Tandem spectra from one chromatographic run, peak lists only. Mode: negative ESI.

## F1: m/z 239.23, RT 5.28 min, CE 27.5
strong: 239.19
medium: 221.22
weak: 110.99	222.37

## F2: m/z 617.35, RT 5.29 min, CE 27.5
strong: 240.98	257.24	301.22	315.05	437.26
medium: 223.01	302.27	316.01	333.10	438.33
weak: 203.20	258.28

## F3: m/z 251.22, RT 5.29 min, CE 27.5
strong: 233.19
medium: 234.20	251.17
weak: 82.96	182.15	206.02	231.25

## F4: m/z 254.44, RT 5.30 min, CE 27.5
strong: 234.45	254.27
medium: 233.72	235.32
weak: 116.08	209.05	236.33	237.25	239.30

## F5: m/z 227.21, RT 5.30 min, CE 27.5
strong: 227.13
weak: 209.03

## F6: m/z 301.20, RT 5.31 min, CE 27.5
strong: 257.17
medium: 203.12
weak: 283.20

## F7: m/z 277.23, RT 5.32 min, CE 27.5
strong: 233.20	259.21
medium: 179.10	257.21
weak: 234.26	275.14

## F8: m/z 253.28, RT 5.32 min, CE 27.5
strong: 253.19
medium: 235.23
weak: 82.87	96.93	169.09	217.12	236.21

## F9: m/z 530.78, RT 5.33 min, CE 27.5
strong: 253.20
medium: 254.23
weak: 303.29

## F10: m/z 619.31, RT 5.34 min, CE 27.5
strong: 241.13	303.22	304.20	315.00	439.20
medium: 223.08	259.20	316.15	440.23
weak: 242.07	285.27	333.13

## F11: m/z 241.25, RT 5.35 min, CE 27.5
strong: 241.23
medium: 223.16
weak: 224.41

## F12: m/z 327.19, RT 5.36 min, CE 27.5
strong: 283.24
medium: 191.13

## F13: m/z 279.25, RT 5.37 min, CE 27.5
strong: 261.16
medium: 262.23
weak: 243.25	259.29	279.19

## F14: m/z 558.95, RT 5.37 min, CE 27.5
strong: 427.48
medium: 279.32	329.28	415.19	428.39	462.17	465.48	495.79	499.45	529.80
weak: 229.24	378.48	473.35	540.10

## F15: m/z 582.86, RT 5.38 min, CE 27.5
strong: 279.26
weak: 280.33

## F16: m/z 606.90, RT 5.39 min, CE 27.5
strong: 279.23	303.19
medium: 259.28	280.24	304.20

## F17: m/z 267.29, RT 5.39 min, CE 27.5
strong: 249.15	250.20	267.32
medium: 156.09
weak: 81.29	83.02

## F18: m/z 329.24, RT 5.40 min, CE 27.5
strong: 285.21
medium: 231.30
weak: 251.31	311.23

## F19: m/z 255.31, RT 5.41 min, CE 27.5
strong: 255.29
medium: 237.25
weak: 210.08	238.33

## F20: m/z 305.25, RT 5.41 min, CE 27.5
strong: 261.29	287.30
medium: 285.25	288.22	303.27
weak: 207.18	233.24

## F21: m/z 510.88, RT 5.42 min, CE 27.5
strong: 281.29	282.33	283.34	495.08	496.26
medium: 227.06	365.03	398.18	413.29	422.31	427.20	449.84	451.38	479.44

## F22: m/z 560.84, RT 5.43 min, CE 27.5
strong: 279.21	427.40	428.40
medium: 255.07	280.15	281.33	296.09	297.28
weak: 305.07	331.16	418.13	429.56	473.45	499.39

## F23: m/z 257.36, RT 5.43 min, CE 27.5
strong: 238.18	257.32
weak: 227.96	239.04

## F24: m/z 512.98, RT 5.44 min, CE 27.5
strong: 255.24
medium: 256.22

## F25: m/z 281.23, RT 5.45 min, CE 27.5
strong: 263.19	281.24
medium: 264.33
weak: 169.08	235.50

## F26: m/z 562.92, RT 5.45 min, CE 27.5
strong: 297.28	303.33	325.32	342.53	430.51	507.29	526.84	529.75	533.43	545.66
medium: 281.03	428.46	472.59	534.32

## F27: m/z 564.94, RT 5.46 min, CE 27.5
strong: 281.45	282.28

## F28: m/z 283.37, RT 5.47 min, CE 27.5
strong: 264.21	283.29
medium: 263.29	265.54
weak: 83.83	98.11	183.88

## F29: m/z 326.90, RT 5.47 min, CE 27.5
strong: 183.11	184.02	185.04	261.62	281.06	309.22	310.11	312.23
medium: 197.84	255.23	262.30	283.05	291.21	298.50

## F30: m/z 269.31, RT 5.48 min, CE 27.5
strong: 251.17	269.28
medium: 252.45
weak: 225.29

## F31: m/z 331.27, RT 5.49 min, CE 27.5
strong: 287.35	313.27
medium: 233.19	288.27	314.32
weak: 331.24

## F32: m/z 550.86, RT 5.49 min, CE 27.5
strong: 269.35	281.18	282.32	297.10	478.31	505.48	520.49	532.53	533.48
medium: 270.33	419.26	495.30	519.59	531.42

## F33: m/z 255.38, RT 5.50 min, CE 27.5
strong: 255.19
medium: 237.22
weak: 150.05	210.85	226.96	235.10

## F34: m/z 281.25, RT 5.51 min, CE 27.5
strong: 263.22	281.19
medium: 264.05
weak: 149.98	261.50

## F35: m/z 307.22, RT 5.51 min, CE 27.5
strong: 289.22	290.29
medium: 287.37
weak: 271.25

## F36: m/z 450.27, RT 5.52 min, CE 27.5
strong: 253.21
medium: 254.21
weak: 196.13

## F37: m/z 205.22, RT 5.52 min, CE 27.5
strong: 205.07
weak: 189.12	190.17

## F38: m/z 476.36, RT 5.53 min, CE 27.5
strong: 279.21
weak: 280.34

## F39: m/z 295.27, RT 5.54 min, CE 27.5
strong: 277.37	278.27	295.36
medium: 236.08	237.24	251.31	282.05
weak: 155.23	176.91	193.18	221.14	275.15	276.09	279.53

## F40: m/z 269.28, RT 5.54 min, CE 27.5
strong: 251.35	269.31
weak: 113.15	127.16	178.92	224.13	225.21	237.15	240.29	250.08	252.14	253.29	254.16	255.01

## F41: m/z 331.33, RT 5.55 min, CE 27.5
strong: 313.33
medium: 314.29
weak: 331.23

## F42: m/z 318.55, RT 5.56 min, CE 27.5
strong: 297.59	298.48
medium: 245.33	273.30	299.47	318.43
weak: 242.81	271.11	275.19	289.28	290.87	311.22

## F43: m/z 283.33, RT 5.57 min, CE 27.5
strong: 265.19	283.25
medium: 239.09	266.42
weak: 101.08	135.37	214.06	227.18	242.41	264.24

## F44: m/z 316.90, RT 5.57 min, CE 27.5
strong: 297.39
medium: 296.28	298.31
weak: 142.43

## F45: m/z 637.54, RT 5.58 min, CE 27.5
strong: 317.52	318.60	505.36
medium: 295.42	506.45
weak: 316.57	319.75	353.61

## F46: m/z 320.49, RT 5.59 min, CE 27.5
strong: 299.41
medium: 300.53

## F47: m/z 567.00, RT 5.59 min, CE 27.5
strong: 261.96	336.23	365.56	503.70	508.03	522.56	533.90	534.81	536.80	549.08	549.77	550.52
medium: 309.80	505.54

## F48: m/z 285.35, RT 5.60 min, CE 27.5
strong: 266.25	285.33
medium: 267.23

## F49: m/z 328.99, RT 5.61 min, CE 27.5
strong: 283.29	285.15	310.54	311.33	312.30
weak: 244.29	248.66	251.07	271.08	293.37	297.01	313.36	315.07	325.23

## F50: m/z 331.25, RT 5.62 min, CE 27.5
strong: 313.28
medium: 314.30
weak: 331.29

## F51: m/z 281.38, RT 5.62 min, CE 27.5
strong: 238.23	263.38	265.29
medium: 80.85	262.29

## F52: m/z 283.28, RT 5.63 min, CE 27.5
strong: 265.37	266.31	283.29
medium: 264.77
weak: 167.00	174.33

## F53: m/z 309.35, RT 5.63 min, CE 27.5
strong: 291.33	309.52
medium: 155.22	209.37	213.19	292.28
weak: 123.00	191.19	197.00	210.32	252.06	268.67	281.41	295.46

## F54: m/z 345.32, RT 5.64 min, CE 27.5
strong: 313.34
medium: 314.29
weak: 331.32

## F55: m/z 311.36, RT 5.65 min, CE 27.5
strong: 183.06	184.03	247.33	292.23	293.30	311.11
medium: 128.19	155.24	156.16	266.20	279.32	281.30	290.43	294.94

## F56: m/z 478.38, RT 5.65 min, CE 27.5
strong: 281.28
weak: 282.32

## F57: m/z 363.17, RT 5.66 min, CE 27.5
strong: 271.14	289.15

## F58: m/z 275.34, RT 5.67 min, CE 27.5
strong: 231.19
medium: 177.09	257.22

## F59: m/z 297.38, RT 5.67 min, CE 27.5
strong: 183.14	278.32	279.31	280.39	297.37
medium: 171.21	184.10	197.00	243.10	268.20	281.30	282.50
weak: 253.06	294.40

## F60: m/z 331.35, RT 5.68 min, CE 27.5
strong: 313.30	314.22
medium: 331.23

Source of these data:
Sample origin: Rattus norvegicus
Acquired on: Thermo Q Exactive Orbitrap
This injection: material: brain tissue; method: negative mode, reversed phase C18-PFP; chromatography: Reversed phase; ACE Excel 2 C18-PFP (100 x 2.1mm, 2um)
Dataset: Cocaine administration and withdrawal
